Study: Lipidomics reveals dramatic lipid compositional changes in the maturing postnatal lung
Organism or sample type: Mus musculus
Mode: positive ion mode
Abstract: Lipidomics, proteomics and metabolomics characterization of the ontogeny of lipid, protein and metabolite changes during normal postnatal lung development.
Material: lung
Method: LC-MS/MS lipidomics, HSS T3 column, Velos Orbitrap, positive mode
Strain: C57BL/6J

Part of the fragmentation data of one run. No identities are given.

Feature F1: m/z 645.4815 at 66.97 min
197.0398; 1000 / 203.1323; 70 / 237.1138; 90 / 271.2531; 59 /
435.4966; 149 / 449.4196; 164 / 461.5399; 115 / 495.4125; 51 /
535.3734; 65 / 549.5510; 137 / 563.4272; 85 / 575.5060; 67 /
613.5383; 304 / 627.5224; 349

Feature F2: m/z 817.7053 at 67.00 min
184.0401; 1000 / 184.9510; 109 / 185.9923; 37 / 798.7148; 32 /
799.7441; 148 / 800.7101; 27

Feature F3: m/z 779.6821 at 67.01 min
184.0625; 133 / 393.3572; 75 / 505.5178; 62 / 506.4522; 128 /
551.5082; 102 / 552.5300; 389 / 654.7145; 70 / 655.6553; 1000 /
656.6218; 362 / 721.5389; 97 / 744.7085; 381 / 747.6633; 271 /
761.7115; 207 / 762.7838; 138

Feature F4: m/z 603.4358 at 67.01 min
135.0549; 98 / 149.1172; 85 / 197.0155; 675 / 247.1801; 185 /
265.1636; 1000 / 321.2234; 196 / 339.3151; 302 / 393.4112; 70 /
407.4298; 100 / 419.4637; 85 / 529.5705; 391 / 547.5752; 109 /
571.5129; 221 / 585.5396; 281

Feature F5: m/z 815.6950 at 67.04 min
184.0258; 1000 / 184.8083; 23 / 550.5803; 23 / 797.7103; 226 /
798.6760; 122

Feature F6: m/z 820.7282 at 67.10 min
124.9992; 72 / 184.0721; 1000 / 185.0757; 233 / 186.0764; 102

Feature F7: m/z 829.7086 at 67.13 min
183.9919; 1000 / 688.5405; 32 / 811.6595; 239 / 812.7117; 107

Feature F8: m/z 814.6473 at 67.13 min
184.0262; 501 / 493.4302; 360 / 541.5132; 323 / 543.5096; 124 /
547.4692; 351 / 549.5453; 347 / 569.5004; 111 / 573.6124; 114 /
575.6149; 341 / 601.5885; 142 / 625.6356; 123 / 779.7445; 114 /
796.8759; 174 / 797.6814; 1000

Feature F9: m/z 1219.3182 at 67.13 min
311.1232; 329 / 355.1526; 651 / 372.1761; 401 / 373.1583; 381 /
387.1929; 402 / 429.1661; 1000 / 430.1048; 621 / 445.1112; 393 /
459.1987; 224 / 461.2307; 241 / 609.2300; 253 / 757.1808; 556 /
794.4052; 307 / 1187.4685; 226

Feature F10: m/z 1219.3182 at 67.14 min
311.2065; 1000 / 312.3869; 326 / 355.1303; 594 / 356.0982; 255 /
371.0883; 332 / 429.1024; 422 / 446.1223; 255 / 459.1656; 364 /
502.9946; 231 / 519.1029; 209 / 608.2126; 466 / 755.3402; 274 /
829.4895; 211 / 1201.0426; 274

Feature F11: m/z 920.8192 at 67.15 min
575.4557; 313 / 603.5387; 446 / 605.5716; 328 / 619.4692; 748 /
620.5103; 266 / 621.5096; 1000 / 639.6638; 305 / 641.4589; 446 /
643.5035; 456 / 647.6442; 196 / 735.6471; 183 / 775.7285; 179 /
885.8506; 219 / 903.7378; 356

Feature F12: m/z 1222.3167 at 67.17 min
311.0759; 797 / 312.1712; 535 / 355.1788; 1000 / 356.0161; 795 /
357.1279; 602 / 386.0803; 474 / 431.1141; 568 / 432.2503; 440 /
503.0811; 678 / 503.9226; 397 / 520.1799; 385 / 535.2421; 393 /
607.3984; 595 / 904.9258; 535

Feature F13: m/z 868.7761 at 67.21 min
184.0197; 72 / 570.5195; 81 / 571.5012; 149 / 572.4717; 80 /
573.5208; 112 / 574.5177; 79 / 575.5917; 89 / 596.4883; 78 /
597.5087; 131 / 599.5256; 57 / 600.5439; 56 / 601.5211; 65 /
833.7045; 69 / 851.7290; 1000

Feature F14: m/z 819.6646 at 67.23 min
183.9855; 1000 / 184.9651; 183 / 185.9627; 59 / 563.4438; 36 /
634.5050; 32 / 678.7449; 29 / 801.7985; 77 / 819.6544; 136

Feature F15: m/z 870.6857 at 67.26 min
184.0137; 1000 / 589.5299; 43 / 591.5033; 53 / 593.4880; 49 /
595.4568; 47 / 599.4724; 54 / 606.4935; 42 / 615.4967; 52 /
617.3929; 68 / 685.7628; 48 / 729.7438; 35 / 853.1753; 37 /
853.7830; 95 / 870.6902; 115

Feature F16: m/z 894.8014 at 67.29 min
184.0142; 170 / 577.5782; 63 / 578.5232; 97 / 579.4868; 87 /
593.5490; 45 / 595.4875; 72 / 596.4399; 100 / 597.4420; 205 /
598.4695; 225 / 599.4711; 283 / 620.6105; 116 / 621.5315; 171 /
859.7163; 105 / 877.7329; 1000

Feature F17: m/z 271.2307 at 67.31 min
94.0653; 251 / 161.2096; 226 / 174.1173; 232 / 175.2201; 263 /
176.1322; 266 / 177.1786; 275 / 178.1880; 206 / 190.1325; 224 /
191.1259; 294 / 200.1505; 223 / 201.1322; 319 / 214.1546; 518 /
215.1367; 1000 / 229.1328; 241

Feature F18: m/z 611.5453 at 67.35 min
177.1401; 67 / 222.0598; 65 / 267.3050; 528 / 269.0311; 185 /
285.1919; 470 / 327.2720; 1000 / 355.0420; 511 / 356.0560; 461 /
357.1279; 240 / 371.1501; 68 / 551.5721; 274 / 553.4930; 190 /
593.5701; 89 / 594.4420; 106

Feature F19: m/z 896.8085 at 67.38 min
124.9993; 38 / 184.0722; 1000 / 185.0755; 135 / 186.0764; 43 /
321.2383; 41 / 597.4822; 37 / 615.4909; 34 / 617.4505; 31 /
619.4639; 55 / 641.5048; 39

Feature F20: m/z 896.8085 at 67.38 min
184.0881; 100 / 321.1525; 70 / 595.5227; 60 / 597.4769; 104 /
599.5098; 101 / 613.4377; 47 / 615.5057; 238 / 617.5090; 526 /
619.4553; 1000 / 621.4899; 127 / 625.5121; 93 / 641.4803; 310 /
711.6888; 46 / 879.7260; 247

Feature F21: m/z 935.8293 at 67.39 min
575.5060; 704 / 576.5244; 1000 / 603.6921; 184 / 604.5857; 203 /
619.5240; 257 / 620.6523; 318 / 634.5707; 213 / 653.4168; 353 /
655.5627; 244 / 657.5624; 330 / 683.3002; 227 / 900.7024; 872 /
917.4836; 206 / 918.3568; 464

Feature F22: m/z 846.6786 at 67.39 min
183.9789; 1000 / 184.9902; 250 / 186.0295; 113 / 543.5229; 88 /
544.4177; 72 / 589.4868; 72 / 590.4102; 79 / 592.4067; 76 /
597.5157; 45 / 618.5669; 53 / 661.6938; 47 / 705.6313; 217 /
787.6495; 75 / 828.8298; 45

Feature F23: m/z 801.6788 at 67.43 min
184.0271; 1000 / 184.8755; 40 / 546.4729; 48 / 547.4285; 22 /
574.5870; 37 / 575.6320; 39 / 599.6747; 42 / 600.5048; 133 /
601.5486; 109 / 660.7263; 21 / 782.7144; 54 / 783.6855; 342 /
784.6593; 27

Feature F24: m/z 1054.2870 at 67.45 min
149.0439; 533 / 167.0543; 214 / 221.0828; 639 / 225.0412; 532 /
239.0933; 468 / 281.0492; 451 / 285.0079; 367 / 299.0598; 894 /
341.0156; 252 / 344.9745; 195 / 355.0677; 1000 / 359.0262; 675 /
415.0341; 300 / 429.0854; 139

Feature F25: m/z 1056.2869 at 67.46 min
149.0438; 789 / 167.0542; 308 / 221.0827; 761 / 225.0411; 659 /
239.0933; 617 / 281.0488; 412 / 285.0076; 371 / 299.0595; 950 /
341.0153; 268 / 355.0673; 1000 / 356.0684; 399 / 357.0652; 326 /
359.0263; 616 / 360.0260; 256

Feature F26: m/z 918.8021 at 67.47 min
571.4631; 37 / 572.5018; 66 / 573.5105; 66 / 575.5120; 257 /
603.5272; 553 / 605.5741; 224 / 617.5441; 279 / 619.5406; 1000 /
620.4447; 41 / 621.5957; 117 / 645.5366; 257 / 647.6449; 31 /
883.7488; 33 / 901.7344; 215

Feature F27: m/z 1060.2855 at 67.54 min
281.0188; 295 / 281.9985; 277 / 283.0195; 577 / 355.1414; 612 /
356.0874; 443 / 357.0987; 1000 / 358.0284; 705 / 359.0872; 553 /
430.1118; 249 / 431.2043; 513 / 432.1017; 363 / 506.1777; 328 /
507.0691; 312 / 1043.2808; 310

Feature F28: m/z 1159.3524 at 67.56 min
149.0452; 31 / 221.0827; 39 / 223.0620; 121 / 224.0623; 25 /
225.0428; 36 / 237.0777; 1000 / 238.0783; 201 / 239.0745; 116 /
285.0079; 20 / 646.7951; 22 / 1152.7634; 22

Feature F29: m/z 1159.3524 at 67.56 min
236.9726; 1000 / 237.9252; 274 / 311.0021; 504 / 312.0579; 258 /
371.0916; 298 / 385.1115; 215 / 445.2043; 315 / 506.3455; 343 /
507.4310; 414 / 508.4148; 255 / 608.2297; 297 / 681.2737; 228 /
682.2583; 248 / 683.2382; 293

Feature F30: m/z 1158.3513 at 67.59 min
237.0579; 789 / 238.0437; 193 / 311.1131; 405 / 340.9639; 171 /
355.0895; 318 / 498.3552; 190 / 506.3814; 1000 / 507.3708; 410 /
508.3686; 443 / 607.1882; 202 / 608.1801; 277 / 904.3383; 249 /
978.3594; 226 / 1127.4772; 197

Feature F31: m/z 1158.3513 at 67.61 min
237.0419; 565 / 281.0335; 131 / 311.0974; 326 / 341.0729; 109 /
355.0833; 256 / 371.0530; 213 / 385.0998; 105 / 429.0113; 160 /
506.3257; 1000 / 507.3920; 393 / 508.3391; 165 / 607.1056; 190 /
829.3301; 144 / 903.0920; 169

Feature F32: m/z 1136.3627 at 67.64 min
279.2679; 219 / 319.3511; 278 / 503.2312; 225 / 507.4005; 280 /
509.3934; 224 / 527.2708; 340 / 649.1010; 225 / 748.5686; 1000 /
1054.3241; 224 / 1077.9514; 676 / 1079.8539; 255 / 1091.9730; 308 /
1119.2161; 457 / 1119.9839; 610

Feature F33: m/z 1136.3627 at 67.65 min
464.3359; 145 / 506.5142; 333 / 507.4191; 1000 / 508.4226; 937 /
509.3919; 604 / 524.5454; 160 / 526.5116; 174 / 549.2996; 198 /
729.4810; 162 / 748.5699; 150 / 1076.9749; 166 / 1100.9366; 327 /
1117.9148; 362 / 1119.0502; 735

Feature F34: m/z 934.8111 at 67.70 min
575.4872; 276 / 603.5223; 809 / 633.5372; 122 / 635.5243; 1000 /
637.5803; 126 / 661.5033; 234 / 663.5082; 42 / 917.6967; 111

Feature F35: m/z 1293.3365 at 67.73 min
311.1288; 396 / 341.2030; 482 / 355.0917; 1000 / 356.0718; 584 /
371.0961; 336 / 387.2396; 294 / 429.0674; 476 / 430.1395; 332 /
459.2244; 445 / 505.2293; 320 / 607.3473; 303 / 904.3248; 419 /
1261.2881; 373 / 1262.3947; 549

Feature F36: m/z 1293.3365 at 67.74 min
280.9864; 412 / 311.1598; 1000 / 355.0928; 595 / 356.0045; 495 /
371.1009; 569 / 385.1752; 242 / 429.0891; 777 / 430.0041; 666 /
459.2307; 455 / 503.0448; 270 / 829.2480; 276 / 830.3507; 264 /
978.4410; 470 / 1261.3279; 358

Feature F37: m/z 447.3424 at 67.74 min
85.1130; 232 / 99.1345; 173 / 141.0750; 769 / 148.9711; 55 /
289.1340; 1000 / 307.1732; 310 / 431.1206; 39

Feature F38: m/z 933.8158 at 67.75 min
575.4944; 65 / 576.5681; 84 / 588.6832; 44 / 604.6046; 53 /
605.6675; 71 / 619.8199; 53 / 632.5989; 69 / 633.5680; 48 /
634.6408; 135 / 636.5802; 58 / 898.8268; 43 / 914.9233; 57 /
915.7654; 131 / 916.7440; 1000

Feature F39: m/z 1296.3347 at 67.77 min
311.2519; 357 / 355.1439; 457 / 357.0727; 1000 / 387.3590; 474 /
430.2238; 470 / 431.1531; 384 / 609.3336; 489 / 611.1128; 298 /
683.1703; 347 / 861.1892; 382 / 885.7361; 332 / 904.9980; 465 /
979.5782; 362 / 1260.1925; 346

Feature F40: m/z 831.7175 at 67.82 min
183.9654; 1000 / 184.9248; 163 / 533.4681; 126 / 534.4348; 260 /
559.6381; 53 / 560.5808; 119 / 574.5833; 71 / 575.5848; 50 /
599.5740; 84 / 600.4905; 218 / 690.6257; 733 / 772.5498; 79 /
813.6614; 335 / 814.6754; 780

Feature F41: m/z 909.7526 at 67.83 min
577.5013; 55 / 578.6055; 120 / 579.5557; 226 / 580.5594; 407 /
606.6338; 93 / 607.5211; 469 / 608.5060; 950 / 609.5126; 55 /
610.6053; 85 / 635.5215; 404 / 636.5367; 1000 / 768.8094; 101 /
891.7522; 85 / 892.7646; 245

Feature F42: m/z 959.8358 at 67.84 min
598.5108; 108 / 613.5513; 109 / 624.4698; 80 / 630.5481; 81 /
631.9301; 129 / 660.5967; 104 / 664.4946; 108 / 884.9950; 129 /
885.6288; 120 / 899.7955; 224 / 901.8452; 133 / 924.6882; 148 /
941.7809; 565 / 942.7690; 1000

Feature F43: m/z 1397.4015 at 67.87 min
1052.4521; 22 / 1053.3707; 20 / 1126.3896; 39 / 1127.3621; 106 /
1348.6914; 262 / 1349.3341; 1000

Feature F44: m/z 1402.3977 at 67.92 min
979.6832; 27 / 1129.3921; 23 / 1130.5259; 24 / 1131.3486; 28 /
1352.3257; 221 / 1353.2738; 1000

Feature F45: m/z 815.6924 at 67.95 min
184.0253; 858 / 184.9547; 125 / 495.4649; 170 / 519.4741; 98 /
523.4817; 623 / 543.4335; 349 / 549.4652; 164 / 571.4860; 291 /
573.4996; 95 / 575.5162; 563 / 577.5343; 110 / 781.7589; 105 /
798.7158; 193 / 799.6886; 1000

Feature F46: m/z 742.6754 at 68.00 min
440.4624; 31 / 467.4314; 349 / 468.4255; 954 / 469.4201; 1000 /
495.4837; 181 / 496.4588; 678 / 497.4413; 763 / 523.5421; 81 /
524.4784; 387 / 525.4780; 567 / 551.5384; 77 / 552.5228; 324 /
553.4927; 553 / 601.5503; 38

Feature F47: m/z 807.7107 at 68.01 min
184.0301; 501 / 471.4675; 185 / 495.4642; 242 / 523.5258; 482 /
524.5558; 344 / 525.5542; 186 / 549.5624; 230 / 550.5695; 179 /
683.6045; 336 / 748.6844; 224 / 788.8064; 271 / 789.6744; 552 /
790.7008; 641 / 807.7085; 1000

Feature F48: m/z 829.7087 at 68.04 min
184.0342; 361 / 533.4662; 432 / 535.4710; 119 / 545.4431; 115 /
547.4789; 101 / 559.4855; 214 / 573.5116; 140 / 575.5028; 222 /
585.4969; 100 / 599.5593; 262 / 689.6591; 189 / 795.6754; 115 /
812.8168; 151 / 813.7319; 1000

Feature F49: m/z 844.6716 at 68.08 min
184.0132; 631 / 522.4523; 112 / 523.4373; 109 / 547.5609; 106 /
549.4979; 93 / 550.5900; 126 / 551.5466; 160 / 570.5201; 122 /
571.4862; 125 / 573.5667; 112 / 575.5269; 149 / 599.5768; 96 /
703.7812; 79 / 827.6984; 1000

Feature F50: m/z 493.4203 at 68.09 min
109.0837; 183 / 121.1359; 123 / 135.0394; 205 / 149.1336; 111 /
155.1180; 332 / 183.1155; 282 / 209.1203; 156 / 211.1966; 141 /
237.1676; 385 / 247.2043; 207 / 265.2196; 857 / 321.2807; 110 /
419.4598; 113 / 493.4277; 1000

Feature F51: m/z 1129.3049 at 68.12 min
149.0437; 882 / 167.0547; 419 / 221.0826; 903 / 225.0411; 886 /
239.0933; 665 / 281.0490; 448 / 285.0078; 516 / 299.0598; 978 /
300.0596; 289 / 341.0161; 396 / 355.0674; 1000 / 356.0686; 409 /
359.0261; 980 / 360.0263; 388

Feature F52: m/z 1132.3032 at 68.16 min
281.0485; 326 / 283.0764; 260 / 340.9836; 418 / 341.9685; 298 /
343.0193; 268 / 355.0197; 854 / 356.0424; 699 / 357.0034; 1000 /
429.0668; 698 / 430.0327; 613 / 431.0634; 991 / 432.0620; 452 /
504.0807; 231 / 505.0585; 216

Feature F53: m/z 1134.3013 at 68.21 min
282.9612; 309 / 342.9976; 351 / 355.0634; 383 / 356.0983; 538 /
357.0006; 859 / 358.0419; 359 / 359.0293; 381 / 429.0435; 350 /
430.0582; 414 / 431.1049; 1000 / 432.0835; 747 / 433.0808; 694 /
507.2022; 306 / 1117.1738; 266

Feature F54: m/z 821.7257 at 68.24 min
521.4312; 149 / 522.4380; 134 / 523.4598; 86 / 524.5682; 67 /
547.4829; 134 / 548.4753; 609 / 549.4775; 1000 / 550.4901; 901 /
574.5504; 81 / 575.5051; 154 / 576.4755; 203 / 577.5127; 110 /
578.4912; 111 / 804.7020; 532

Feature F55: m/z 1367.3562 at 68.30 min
148.0054; 43 / 223.0623; 195 / 237.0775; 1000 / 238.0788; 186 /
239.0759; 68 / 433.4909; 45 / 434.2122; 46 / 450.4090; 48 /
661.9191; 40 / 714.9818; 42 / 878.1552; 42 / 1154.2549; 51 /
1204.4558; 43 / 1353.4199; 52

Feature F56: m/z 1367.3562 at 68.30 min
310.9781; 741 / 325.1197; 338 / 355.1564; 1000 / 356.1206; 396 /
371.1337; 276 / 385.1692; 481 / 429.0869; 733 / 430.0672; 619 /
533.0322; 287 / 609.0996; 317 / 905.3765; 357 / 979.2587; 382 /
1053.3798; 370 / 1336.2363; 382

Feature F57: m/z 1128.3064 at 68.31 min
149.0437; 688 / 167.0549; 225 / 221.0825; 728 / 225.0414; 653 /
239.0933; 583 / 281.0489; 375 / 285.0084; 417 / 299.0595; 874 /
300.0602; 249 / 341.0161; 259 / 355.0679; 1000 / 356.0680; 400 /
359.0255; 922 / 360.0270; 331

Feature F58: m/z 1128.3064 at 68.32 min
149.0439; 642 / 167.0544; 294 / 221.0829; 750 / 225.0412; 646 /
239.0932; 451 / 281.0493; 410 / 285.0079; 404 / 299.0598; 747 /
341.0154; 282 / 344.9740; 154 / 355.0677; 1000 / 359.0261; 887 /
415.0339; 229 / 429.0862; 168

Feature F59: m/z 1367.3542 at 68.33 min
93.8952; 62 / 160.1999; 61 / 170.0080; 64 / 186.9944; 68 /
223.0628; 116 / 237.0778; 1000 / 238.0763; 121 / 304.8919; 66 /
359.0354; 66 / 392.2506; 65 / 428.1603; 63 / 560.5661; 70 /
612.0882; 61 / 816.1693; 63

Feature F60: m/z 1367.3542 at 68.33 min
311.0787; 472 / 325.0787; 197 / 340.9124; 180 / 355.1552; 542 /
372.1443; 298 / 385.1417; 194 / 429.1624; 1000 / 444.8621; 200 /
459.1432; 410 / 608.2480; 227 / 978.2209; 370 / 1051.5569; 289 /
1052.1855; 259 / 1334.4232; 257

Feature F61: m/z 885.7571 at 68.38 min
585.4978; 43 / 587.4896; 104 / 588.5971; 109 / 589.6152; 50 /
590.5801; 50 / 599.5685; 84 / 600.5916; 77 / 601.5941; 70 /
602.6002; 88 / 603.6445; 70 / 605.5674; 49 / 850.7369; 91 /
867.7449; 206 / 868.6925; 1000

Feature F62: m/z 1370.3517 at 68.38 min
311.0309; 385 / 341.1732; 323 / 357.0508; 1000 / 430.0735; 457 /
432.1324; 262 / 503.1799; 334 / 609.2006; 284 / 830.2206; 339 /
832.5820; 304 / 907.0771; 292 / 1223.6854; 280 / 1338.3796; 604 /
1340.4286; 418 / 1352.2745; 288

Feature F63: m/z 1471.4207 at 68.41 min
609.3188; 115 / 1200.7515; 179 / 1201.4005; 48 / 1422.2225; 41 /
1423.4004; 1000 / 1424.1598; 197 / 1440.2402; 42

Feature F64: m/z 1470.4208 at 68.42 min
607.2223; 213 / 829.2175; 62 / 903.3837; 44 / 1125.1924; 94 /
1199.3048; 314 / 1420.7303; 425 / 1421.4316; 1000 / 1422.1667; 47 /
1452.8132; 28

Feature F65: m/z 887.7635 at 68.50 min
547.4589; 127 / 573.6022; 124 / 574.6747; 154 / 603.6638; 242 /
605.6134; 283 / 607.5495; 248 / 609.5032; 160 / 615.6268; 162 /
619.5264; 173 / 621.4974; 177 / 827.7667; 167 / 869.6998; 337 /
870.7272; 944 / 887.7727; 1000

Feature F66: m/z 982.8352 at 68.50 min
281.1180; 47 / 299.1580; 36 / 311.2888; 45 / 339.2692; 119 /
430.1332; 34 / 635.5287; 61 / 637.4987; 1000 / 647.5464; 41 /
649.5183; 289 / 651.5532; 56 / 683.6091; 160 / 950.8210; 224 /
964.9941; 234 / 965.7626; 415

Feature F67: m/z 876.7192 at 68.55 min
563.4608; 53 / 573.5513; 28 / 574.5176; 41 / 589.5112; 35 /
595.4525; 337 / 596.4662; 398 / 600.5734; 24 / 605.5502; 21 /
621.4620; 219 / 622.4884; 309 / 631.4868; 55 / 841.7964; 38 /
859.7454; 85 / 876.7286; 1000

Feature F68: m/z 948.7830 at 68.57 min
599.5403; 69 / 600.5820; 176 / 601.5431; 170 / 602.6190; 30 /
603.6078; 21 / 648.5563; 24 / 649.5508; 87 / 650.5626; 232 /
651.5536; 315 / 652.4929; 20 / 653.5522; 20 / 913.7600; 59 /
931.7787; 1000 / 932.6007; 33

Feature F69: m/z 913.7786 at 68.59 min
549.5759; 123 / 573.5865; 111 / 577.5059; 89 / 601.5369; 143 /
633.5270; 205 / 657.6981; 95 / 685.5942; 115 / 853.6930; 355 /
854.7766; 130 / 855.7260; 83 / 878.8468; 104 / 895.7257; 563 /
896.7445; 958 / 913.7850; 1000

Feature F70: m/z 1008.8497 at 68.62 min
452.4090; 225 / 579.2771; 222 / 587.5974; 301 / 635.6303; 245 /
663.6797; 305 / 766.4469; 201 / 778.7494; 262 / 811.7118; 205 /
864.5360; 223 / 909.0353; 270 / 932.8408; 284 / 976.7823; 646 /
990.7635; 1000 / 991.6921; 883

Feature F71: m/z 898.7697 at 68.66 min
598.5195; 23 / 599.5267; 113 / 600.5084; 297 / 601.5009; 331 /
602.4913; 26 / 603.5286; 22 / 863.7474; 48 / 880.9568; 64 /
881.7388; 1000 / 882.3949; 33

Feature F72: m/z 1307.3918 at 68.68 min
281.0947; 554 / 295.0428; 483 / 311.1102; 1000 / 355.2554; 722 /
371.1653; 825 / 415.7627; 655 / 429.1767; 569 / 445.2577; 622 /
459.1750; 471 / 503.0279; 504 / 519.4724; 660 / 682.2534; 945 /
979.2799; 724 / 1053.4191; 454

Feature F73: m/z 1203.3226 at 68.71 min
281.0147; 360 / 282.0854; 215 / 340.9941; 436 / 342.0373; 167 /
355.0435; 704 / 356.1433; 230 / 357.1152; 261 / 429.1592; 1000 /
430.0535; 476 / 431.1429; 539 / 503.1895; 451 / 504.2057; 376 /
505.2027; 174 / 1187.3389; 172

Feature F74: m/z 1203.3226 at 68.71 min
281.0449; 577 / 282.0258; 230 / 325.0261; 124 / 340.9682; 465 /
342.0164; 215 / 355.0998; 976 / 356.0765; 337 / 415.0367; 138 /
429.1380; 1000 / 430.1102; 602 / 503.0841; 622 / 504.0291; 418 /
1169.9800; 209 / 1186.4775; 150

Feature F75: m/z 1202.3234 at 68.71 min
249.0360; 66 / 251.0703; 54 / 265.0751; 54 / 266.9633; 59 /
281.0747; 428 / 325.0263; 161 / 327.0455; 68 / 341.0776; 433 /
355.0871; 688 / 369.2172; 94 / 429.0829; 1000 / 503.1611; 520 /
1169.4078; 98 / 1185.3126; 66

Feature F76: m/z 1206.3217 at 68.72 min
281.0739; 599 / 281.9868; 481 / 342.9971; 579 / 355.0673; 1000 /
356.0870; 667 / 357.0030; 950 / 429.1069; 716 / 430.1470; 792 /
431.1625; 867 / 432.1139; 558 / 503.1497; 488 / 504.2954; 450 /
505.2097; 500 / 1173.1870; 539

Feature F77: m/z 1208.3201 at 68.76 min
282.0531; 370 / 283.1210; 480 / 343.0440; 367 / 356.0705; 410 /
357.0577; 692 / 358.0827; 336 / 429.0698; 324 / 430.1054; 435 /
431.1508; 1000 / 432.0930; 538 / 433.1380; 815 / 505.1662; 429 /
506.0728; 519 / 1175.1471; 374

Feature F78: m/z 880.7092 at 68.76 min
523.4717; 113 / 525.5162; 99 / 597.5591; 652 / 598.5189; 546 /
599.5367; 1000 / 600.5157; 933 / 601.4997; 90 / 767.6489; 87 /
768.6631; 126 / 781.6910; 90 / 782.6555; 127 / 796.6725; 107 /
861.7151; 389 / 862.7257; 656

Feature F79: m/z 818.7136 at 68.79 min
184.0311; 468 / 261.2169; 106 / 519.4446; 110 / 521.4684; 167 /
523.4971; 1000 / 545.4548; 742 / 547.4878; 279 / 549.5260; 211 /
551.5109; 302 / 573.4962; 497 / 575.5187; 215 / 577.5485; 393 /
783.6869; 237 / 801.7177; 671

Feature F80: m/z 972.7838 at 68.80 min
313.2397; 44 / 599.5097; 180 / 624.5509; 76 / 625.5627; 266 /
626.5491; 360 / 627.5703; 350 / 649.5780; 135 / 650.5841; 51 /
651.5933; 72 / 675.5638; 291 / 698.6096; 53 / 699.6038; 76 /
937.8221; 72 / 955.8019; 1000

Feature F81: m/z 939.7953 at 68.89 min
574.5202; 319 / 576.5798; 357 / 600.4399; 258 / 605.5536; 282 /
624.4995; 323 / 641.3417; 290 / 659.5029; 416 / 660.4674; 259 /
683.6254; 350 / 879.7853; 1000 / 880.7698; 347 / 904.7893; 440 /
921.6965; 828 / 922.7628; 731

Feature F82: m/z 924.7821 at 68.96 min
577.4908; 112 / 578.5271; 118 / 579.5569; 62 / 597.4737; 85 /
600.5254; 82 / 601.5211; 92 / 625.5166; 71 / 626.4968; 170 /
627.5377; 210 / 645.4678; 54 / 669.5436; 76 / 889.8474; 76 /
906.9077; 55 / 907.7603; 1000

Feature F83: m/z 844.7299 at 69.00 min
95.0850; 74 / 109.1005; 46 / 119.0849; 38 / 123.1162; 29 /
161.1315; 32 / 184.0721; 1000 / 203.1778; 34 / 239.2354; 31 /
285.2406; 30 / 313.2717; 74 / 523.4686; 99 / 551.4997; 101 /
571.4681; 111 / 577.5149; 32

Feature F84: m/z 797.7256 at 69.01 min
496.5163; 130 / 497.4475; 202 / 498.4382; 131 / 522.4622; 452 /
523.4501; 938 / 524.4475; 1000 / 525.4621; 502 / 526.4659; 441 /
550.4773; 409 / 551.4791; 917 / 552.4695; 859 / 579.5052; 146 /
580.5287; 190 / 780.7147; 238

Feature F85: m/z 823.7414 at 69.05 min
521.5581; 50 / 522.4799; 192 / 523.4656; 282 / 524.4832; 240 /
547.5197; 45 / 548.4826; 256 / 549.5142; 586 / 550.5200; 897 /
551.5159; 1000 / 552.5073; 889 / 576.5408; 152 / 577.5168; 299 /
578.5349; 331 / 806.7300; 365

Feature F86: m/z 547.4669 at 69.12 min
121.0798; 113 / 123.0919; 85 / 135.0519; 208 / 149.0601; 111 /
163.0835; 80 / 219.1580; 259 / 237.1552; 1000 / 263.2637; 125 /
265.1916; 109 / 293.1851; 166 / 311.2124; 312 / 319.2258; 194 /
473.4030; 184 / 547.4645; 979

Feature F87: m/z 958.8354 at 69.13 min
339.1044; 123 / 611.5698; 92 / 613.6790; 609 / 625.5809; 130 /
627.5259; 89 / 637.3877; 153 / 638.0460; 104 / 639.6257; 175 /
662.6266; 96 / 685.4998; 96 / 923.8303; 103 / 926.7906; 1000 /
940.7999; 412 / 941.8833; 521

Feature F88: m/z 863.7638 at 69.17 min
548.5143; 197 / 550.4984; 123 / 563.4451; 277 / 564.4515; 473 /
575.5167; 173 / 576.5076; 397 / 589.4451; 104 / 590.4980; 253 /
591.4900; 437 / 592.4867; 1000 / 618.6282; 116 / 828.6788; 396 /
845.6929; 92 / 846.7144; 543

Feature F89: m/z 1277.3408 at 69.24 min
280.9354; 450 / 281.9749; 253 / 340.8965; 482 / 342.0497; 220 /
354.9962; 1000 / 355.9997; 582 / 357.0935; 344 / 429.0459; 868 /
430.0551; 464 / 431.0646; 430 / 503.1217; 574 / 504.0767; 324 /
505.0941; 272 / 1245.1064; 300

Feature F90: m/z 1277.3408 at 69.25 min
281.0249; 277 / 282.0089; 119 / 325.0038; 146 / 341.0203; 500 /
341.9061; 117 / 355.0201; 953 / 355.9960; 335 / 415.0320; 120 /
429.0427; 1000 / 430.0645; 546 / 503.0631; 467 / 504.1052; 378 /
577.1531; 103 / 1243.7640; 107

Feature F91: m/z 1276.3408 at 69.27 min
267.0195; 55 / 280.9482; 372 / 324.9453; 125 / 327.0197; 110 /
340.9501; 335 / 355.0077; 872 / 369.1203; 34 / 414.9544; 62 /
428.9877; 1000 / 503.0851; 589 / 577.1284; 60 / 1037.2349; 31 /
1243.0151; 113 / 1259.3157; 38
